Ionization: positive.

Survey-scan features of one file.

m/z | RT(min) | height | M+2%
135.971 | 13.94 | 2.1e1 | -
183.966 | 13.94 | 1.6e1 | -
153.125 | 13.94 | 1.4e1 | -
628.486 | 13.94 | 8.1e0 | -
671.261 | 13.94 | 8.1e0 | -
664.460 | 13.94 | 5.1e0 | -
103.962 | 13.96 | 1.6e1 | -
252.859 | 13.98 | 2.0e1 | -
102.009 | 13.98 | 1.1e1 | -
241.882 | 13.99 | 1.7e1 | -
597.460 | 13.99 | 1.3e1 | -
133.933 | 13.99 | 8.1e0 | -
389.801 | 13.99 | 7.1e0 | -
628.499 | 14.01 | 1.9e1 | -
137.964 | 14.01 | 1.5e1 | -
642.492 | 14.01 | 1.2e1 | -
616.483 | 14.03 | 1.4e1 | -
108.517 | 14.03 | 1.3e1 | -
835.600 | 14.03 | 1.1e1 | -
392.283 | 14.03 | 7.1e0 | -
113.013 | 14.05 | 1.9e1 | -
156.989 | 14.05 | 1.5e1 | -
598.474 | 14.05 | 1.5e1 | -
791.598 | 14.05 | 9.1e0 | -
498.410 | 14.05 | 8.1e0 | -
110.016 | 14.05 | 7.1e0 | -
834.623 | 14.06 | 1.2e1 | -
170.100 | 14.06 | 6.1e0 | -
281.053 | 14.08 | 1.7e1 | -
181.930 | 14.08 | 7.1e0 | -
284.911 | 14.10 | 1.7e1 | -
158.962 | 14.10 | 1.3e1 | -
119.955 | 14.10 | 1.0e1 | -
224.990 | 14.10 | 7.3e0 | -
250.864 | 14.11 | 1.8e1 | -
509.413 | 14.11 | 1.7e1 | -
465.126 | 14.11 | 1.5e1 | -
102.092 | 14.11 | 1.1e1 | -
730.541 | 14.11 | 1.1e1 | -
496.417 | 14.13 | 2.3e1 | -
716.553 | 14.13 | 2.0e1 | -
540.436 | 14.13 | 1.8e1 | -
685.505 | 14.13 | 1.6e1 | -
508.172 | 14.13 | 1.5e1 | -
584.466 | 14.13 | 1.1e1 | -
716.537 | 14.15 | 2.4e1 | -
116.964 | 14.15 | 1.1e1 | -
364.341 | 14.15 | 1.1e1 | -
133.930 | 14.15 | 8.1e0 | -
161.970 | 14.18 | 8.1e0 | -
184.925 | 14.20 | 1.2e1 | -
247.882 | 14.20 | 8.1e0 | -
422.373 | 14.22 | 1.9e1 | -
661.222 | 14.22 | 1.9e1 | -
106.908 | 14.22 | 1.1e1 | -
185.925 | 14.23 | 1.0e1 | -
100.957 | 14.25 | 2.3e1 | -
642.490 | 14.25 | 1.1e1 | -
250.857 | 14.27 | 1.7e1 | -
654.262 | 14.27 | 1.2e1 | -
281.051 | 14.27 | 1.1e1 | -
119.958 | 14.28 | 1.2e1 | -
100.075 | 14.28 | 5.1e0 | -
391.811 | 14.30 | 1.0e1 | -
102.125 | 14.30 | 8.4e0 | -
263.891 | 14.30 | 7.1e0 | -
108.909 | 14.32 | 1.1e1 | -
246.879 | 14.32 | 6.1e0 | -
126.966 | 14.32 | 6.1e0 | -
391.285 | 14.33 | 2.4e1 | -
297.087 | 14.33 | 1.5e1 | -
653.263 | 14.35 | 1.4e1 | -
149.020 | 14.35 | 1.3e1 | -
313.909 | 14.35 | 1.1e1 | -
585.476 | 14.35 | 7.1e0 | -
528.419 | 14.37 | 1.4e1 | -
282.225 | 14.37 | 7.1e0 | -
496.421 | 14.39 | 2.4e1 | -
223.985 | 14.39 | 2.3e1 | -
465.380 | 14.40 | 1.7e1 | -
452.384 | 14.42 | 2.4e1 | -
171.149 | 14.42 | 1.4e1 | -
293.881 | 14.42 | 1.1e1 | -
641.494 | 14.42 | 9.1e0 | -
177.056 | 14.42 | 6.1e0 | -
100.059 | 14.42 | 5.1e0 | -
703.544 | 14.44 | 2.4e1 | -
466.408 | 14.44 | 2.4e1 | -
297.082 | 14.44 | 2.1e1 | -
244.890 | 14.44 | 1.4e1 | -
172.987 | 14.44 | 1.2e1 | -
572.446 | 14.44 | 1.1e1 | -
106.906 | 14.44 | 1.1e1 | -
158.961 | 14.44 | 7.9e0 | -
639.287 | 14.45 | 8.1e0 | -
394.355 | 14.47 | 1.7e1 | -
183.965 | 14.47 | 1.4e1 | -
672.536 | 14.47 | 1.3e1 | -
102.505 | 14.47 | 1.2e1 | -
248.863 | 14.47 | 8.1e0 | -
110.017 | 14.47 | 6.1e0 | -
654.242 | 14.50 | 1.0e1 | -
199.179 | 14.52 | 8.1e0 | -
338.337 | 14.54 | 2.1e1 | -
135.970 | 14.54 | 1.4e1 | -
440.353 | 14.54 | 9.1e0 | -
509.389 | 14.56 | 1.0e1 | -
118.960 | 14.56 | 6.1e0 | -
187.921 | 14.57 | 1.0e1 | -
103.957 | 14.57 | 5.1e0 | -
281.050 | 14.59 | 1.9e1 | -
128.031 | 14.59 | 1.4e1 | -
335.286 | 14.59 | 1.2e1 | -
170.097 | 14.59 | 1.0e1 | -
747.552 | 14.59 | 1.0e1 | -
158.962 | 14.59 | 9.1e0 | -
250.860 | 14.59 | 9.1e0 | -
391.278 | 14.61 | 2.4e1 | -
241.883 | 14.61 | 2.2e1 | -
106.903 | 14.61 | 1.2e1 | -
377.321 | 14.61 | 8.1e0 | -
428.375 | 14.62 | 2.1e1 | -
628.485 | 14.62 | 1.3e1 | -
224.989 | 14.62 | 9.1e0 | -
112.516 | 14.62 | 8.1e0 | -
113.015 | 14.64 | 1.3e1 | -
482.827 | 14.64 | 8.1e0 | -
109.512 | 14.64 | 6.1e0 | -
244.884 | 14.66 | 1.8e1 | -
297.078 | 14.67 | 1.6e1 | -
452.390 | 14.67 | 1.5e1 | -
746.536 | 14.67 | 1.2e1 | -
443.332 | 14.67 | 1.0e1 | -
106.908 | 14.69 | 1.1e1 | -
509.406 | 14.69 | 1.0e1 | -
394.353 | 14.74 | 9.0e0 | -
293.871 | 14.74 | 8.1e0 | -
103.961 | 14.74 | 8.1e0 | -
114.963 | 14.74 | 7.3e0 | -
252.861 | 14.76 | 6.1e0 | -
496.406 | 14.78 | 1.4e1 | -
124.958 | 14.78 | 4.1e0 | -
428.371 | 14.79 | 2.3e1 | -
281.050 | 14.79 | 1.8e1 | -
703.548 | 14.79 | 1.5e1 | -
274.890 | 14.83 | 7.2e0 | -
108.908 | 14.83 | 7.1e0 | -
655.262 | 14.84 | 1.2e1 | -
102.127 | 14.84 | 1.1e1 | -
170.097 | 14.84 | 1.0e1 | -
111.522 | 14.84 | 1.0e1 | -
421.337 | 14.84 | 7.1e0 | -
137.966 | 14.86 | 1.5e1 | -
298.081 | 14.86 | 6.1e0 | -
454.374 | 14.88 | 1.0e1 | -
183.960 | 14.90 | 1.1e1 | -
392.282 | 14.90 | 6.1e0 | -
498.395 | 14.91 | 1.3e1 | -
747.555 | 14.91 | 1.0e1 | -
497.415 | 14.91 | 5.1e0 | -
529.408 | 14.93 | 5.1e0 | -
438.370 | 14.95 | 1.6e1 | -
715.198 | 14.95 | 1.6e1 | -
297.080 | 14.95 | 1.5e1 | -
615.474 | 14.95 | 1.0e1 | -
184.918 | 14.95 | 4.1e0 | -
187.927 | 14.96 | 1.1e1 | -
336.304 | 14.96 | 7.1e0 | -
186.970 | 14.98 | 2.5e1 | -
482.405 | 14.98 | 2.2e1 | -
171.147 | 14.98 | 1.6e1 | -
659.510 | 14.98 | 1.4e1 | -
185.987 | 14.98 | 1.2e1 | -
338.339 | 15.00 | 2.3e1 | -
102.087 | 15.00 | 1.5e1 | -
313.910 | 15.00 | 1.2e1 | -
187.921 | 15.00 | 8.4e0 | -
377.320 | 15.00 | 8.1e0 | -
440.342 | 15.01 | 1.2e1 | -
100.080 | 15.01 | 9.1e0 | -
458.418 | 15.01 | 7.1e0 | -
156.987 | 15.03 | 1.4e1 | -
244.880 | 15.05 | 1.7e1 | -
144.984 | 15.05 | 1.5e1 | -
482.821 | 15.05 | 1.3e1 | -
106.904 | 15.05 | 1.0e1 | -
584.459 | 15.05 | 1.0e1 | -
180.967 | 15.05 | 6.1e0 | -
678.221 | 15.05 | 5.1e0 | -
102.509 | 15.07 | 1.4e1 | -
483.403 | 15.07 | 1.1e1 | -
114.964 | 15.07 | 1.1e1 | -
109.516 | 15.07 | 1.0e1 | -
105.956 | 15.07 | 7.4e0 | -
241.884 | 15.08 | 2.4e1 | -
142.992 | 15.08 | 2.2e1 | -
571.456 | 15.08 | 1.6e1 | -
746.566 | 15.08 | 1.3e1 | -
540.430 | 15.10 | 1.5e1 | -
118.963 | 15.10 | 9.1e0 | -
136.025 | 15.10 | 7.1e0 | -
449.363 | 15.10 | 6.1e0 | -
137.964 | 15.12 | 1.5e1 | -
408.355 | 15.12 | 1.3e1 | -
133.930 | 15.12 | 1.2e1 | -
184.925 | 15.12 | 1.1e1 | -
302.890 | 15.12 | 1.1e1 | -
465.367 | 15.12 | 6.1e0 | -
485.389 | 15.13 | 8.1e0 | -
224.980 | 15.13 | 6.1e0 | -
102.959 | 15.15 | 8.1e0 | -
806.572 | 15.15 | 4.1e0 | -
244.884 | 15.17 | 2.3e1 | -
352.317 | 15.17 | 1.0e1 | -
281.246 | 15.17 | 5.1e0 | -
106.518 | 15.18 | 7.1e0 | -
380.331 | 15.18 | 6.1e0 | -
135.972 | 15.20 | 2.4e1 | -
186.981 | 15.20 | 2.4e1 | -
103.959 | 15.20 | 2.2e1 | -
142.988 | 15.20 | 2.2e1 | -
527.426 | 15.20 | 1.6e1 | -
236.163 | 15.20 | 1.2e1 | -
396.330 | 15.20 | 1.0e1 | -
339.334 | 15.20 | 1.0e1 | -
389.817 | 15.20 | 6.7e0 | -
183.960 | 15.22 | 2.3e1 | -
172.985 | 15.22 | 2.2e1 | -
119.958 | 15.22 | 1.9e1 | -
114.958 | 15.22 | 1.2e1 | -
270.272 | 15.22 | 1.2e1 | -
313.895 | 15.22 | 1.2e1 | -
136.018 | 15.22 | 1.1e1 | -
176.957 | 15.22 | 6.4e0 | -
185.926 | 15.22 | 6.1e0 | -
482.402 | 15.24 | 2.5e1 | -
102.091 | 15.24 | 2.3e1 | -
102.505 | 15.24 | 2.0e1 | -
153.127 | 15.24 | 1.7e1 | -
256.261 | 15.24 | 1.7e1 | -
335.273 | 15.24 | 1.0e1 | -
274.902 | 15.24 | 9.1e0 | -
428.381 | 15.25 | 1.2e1 | -
109.514 | 15.25 | 1.0e1 | -
102.007 | 15.25 | 8.2e0 | -
664.502 | 15.25 | 8.1e0 | -
672.533 | 15.27 | 1.9e1 | -
496.405 | 15.27 | 1.5e1 | -
615.474 | 15.27 | 1.4e1 | -
112.968 | 15.27 | 1.1e1 | -
410.342 | 15.27 | 9.1e0 | -
302.892 | 15.29 | 1.8e1 | -
149.022 | 15.29 | 1.6e1 | -
100.074 | 15.29 | 1.4e1 | -
371.310 | 15.29 | 9.1e0 | -
121.956 | 15.29 | 9.1e0 | -
177.055 | 15.29 | 7.9e0 | -
497.421 | 15.29 | 7.1e0 | -
717.553 | 15.30 | 1.2e1 | -
746.551 | 15.32 | 1.4e1 | -
684.188 | 15.32 | 1.0e1 | -
282.220 | 15.32 | 9.2e0 | -
639.171 | 15.32 | 8.1e0 | -
100.319 | 15.32 | 7.8e0 | -
583.203 | 15.34 | 1.4e1 | -
509.392 | 15.34 | 1.1e1 | -
465.381 | 15.34 | 1.0e1 | -
105.956 | 15.34 | 8.6e0 | -
424.364 | 15.34 | 8.1e0 | -
142.993 | 15.35 | 1.9e1 | -
559.129 | 15.35 | 1.8e1 | -
100.285 | 15.35 | 1.1e1 | -
241.881 | 15.37 | 1.7e1 | -
100.097 | 15.37 | 6.4e0 | -
393.798 | 15.37 | 4.1e0 | -
270.278 | 15.39 | 2.4e1 | -
144.979 | 15.39 | 2.2e1 | -
527.419 | 15.39 | 1.5e1 | -
536.167 | 15.41 | 2.1e1 | -
100.957 | 15.41 | 1.9e1 | -
482.821 | 15.41 | 1.8e1 | -
526.429 | 15.42 | 2.5e1 | -
186.975 | 15.42 | 2.3e1 | -
927.233 | 15.44 | 2.5e1 | -
108.515 | 15.44 | 2.1e1 | -
496.414 | 15.44 | 1.8e1 | -
659.510 | 15.44 | 1.6e1 | -
716.181 | 15.44 | 1.0e1 | -
610.178 | 15.44 | 9.1e0 | -
378.332 | 15.44 | 7.1e0 | -
170.095 | 15.46 | 2.3e1 | -
440.350 | 15.46 | 1.9e1 | -
135.969 | 15.46 | 1.7e1 | -
334.309 | 15.46 | 1.1e1 | -
154.961 | 15.46 | 5.1e0 | -
746.568 | 15.47 | 1.3e1 | -
116.965 | 15.47 | 1.2e1 | -
112.965 | 15.47 | 1.1e1 | -
108.907 | 15.49 | 2.1e1 | -
484.383 | 15.49 | 2.0e1 | -
136.019 | 15.49 | 1.2e1 | -
684.193 | 15.49 | 8.1e0 | -
396.339 | 15.51 | 1.0e1 | -
703.544 | 15.52 | 1.3e1 | -
336.318 | 15.52 | 1.0e1 | -
179.072 | 15.52 | 9.2e0 | -
258.277 | 15.54 | 2.4e1 | -
135.973 | 15.54 | 1.4e1 | -
113.014 | 15.54 | 1.3e1 | -
170.982 | 15.54 | 6.1e0 | -
791.237 | 15.56 | 1.5e1 | -
440.361 | 15.56 | 1.5e1 | -
246.879 | 15.56 | 1.4e1 | -
142.989 | 15.58 | 1.7e1 | -
537.165 | 15.58 | 1.3e1 | -
702.542 | 15.59 | 2.1e1 | -
438.376 | 15.59 | 1.5e1 | -
672.537 | 15.59 | 1.4e1 | -
100.072 | 15.59 | 1.2e1 | -
410.336 | 15.59 | 1.1e1 | -
108.514 | 15.59 | 9.8e0 | -
447.358 | 15.59 | 8.1e0 | -
322.298 | 15.61 | 7.1e0 | -
927.241 | 15.63 | 2.5e1 | -
302.896 | 15.63 | 1.0e1 | -
128.034 | 15.63 | 5.0e0 | -
223.981 | 15.64 | 2.1e1 | -
335.268 | 15.64 | 1.6e1 | -
172.985 | 15.64 | 1.4e1 | -
102.127 | 15.64 | 1.1e1 | -
655.275 | 15.64 | 1.1e1 | -
100.444 | 15.64 | 4.4e0 | -
335.276 | 15.66 | 1.6e1 | -
133.976 | 15.66 | 1.6e1 | -
100.959 | 15.66 | 1.5e1 | -
401.287 | 15.66 | 9.1e0 | -
284.288 | 15.66 | 8.1e0 | -
716.203 | 15.68 | 2.1e1 | -
498.394 | 15.68 | 1.0e1 | -
791.222 | 15.68 | 1.0e1 | -
394.339 | 15.68 | 9.1e0 | -
171.146 | 15.69 | 1.9e1 | -
246.883 | 15.69 | 1.2e1 | -
297.076 | 15.69 | 1.1e1 | -
452.388 | 15.71 | 2.2e1 | -
659.512 | 15.71 | 1.3e1 | -
183.965 | 15.71 | 1.0e1 | -
531.388 | 15.71 | 9.1e0 | -
440.364 | 15.73 | 2.3e1 | -
111.518 | 15.73 | 1.9e1 | -
113.016 | 15.73 | 1.8e1 | -
112.515 | 15.73 | 1.1e1 | -
428.373 | 15.73 | 9.9e0 | -
357.257 | 15.73 | 9.1e0 | -
483.830 | 15.73 | 8.1e0 | -
228.198 | 15.75 | 2.1e1 | -
256.261 | 15.75 | 1.6e1 | -
615.488 | 15.75 | 1.6e1 | -
122.086 | 15.75 | 6.1e0 | -
364.339 | 15.75 | 4.1e0 | -
105.957 | 15.76 | 1.0e1 | -
453.402 | 15.78 | 5.4e0 | -
908.272 | 15.78 | 4.1e0 | -
440.355 | 15.80 | 2.1e1 | -
101.967 | 15.80 | 1.7e1 | -
291.253 | 15.80 | 1.1e1 | -
612.176 | 15.80 | 6.1e0 | -
445.105 | 15.80 | 6.1e0 | -
236.166 | 15.81 | 1.8e1 | -
366.314 | 15.81 | 1.3e1 | -
183.961 | 15.81 | 1.0e1 | -
498.389 | 15.81 | 9.1e0 | -
174.979 | 15.83 | 8.1e0 | -
119.954 | 15.83 | 5.1e0 | -
145.952 | 15.85 | 2.1e1 | -
655.276 | 15.85 | 6.1e0 | -
715.182 | 15.87 | 2.2e1 | -
441.346 | 15.87 | 1.2e1 | -
396.217 | 15.87 | 1.0e1 | -
343.815 | 15.87 | 7.1e0 | -
458.344 | 15.87 | 5.1e0 | -
249.183 | 15.88 | 1.1e1 | -
183.966 | 15.88 | 1.0e1 | -
199.181 | 15.88 | 1.0e1 | -
297.086 | 15.88 | 8.7e0 | -
412.927 | 15.88 | 8.1e0 | -
619.426 | 15.88 | 8.1e0 | -
281.054 | 15.88 | 6.1e0 | -
345.799 | 15.88 | 6.1e0 | -
114.961 | 15.88 | 6.1e0 | -
184.984 | 15.90 | 2.4e1 | -
113.965 | 15.90 | 1.2e1 | -
100.059 | 15.90 | 4.5e0 | -
527.429 | 15.92 | 2.2e1 | -
172.984 | 15.92 | 1.3e1 | -
246.873 | 15.92 | 9.1e0 | -
407.323 | 15.92 | 8.1e0 | -
187.122 | 15.92 | 7.9e0 | -
379.303 | 15.93 | 1.0e1 | -
188.959 | 15.93 | 5.1e0 | -
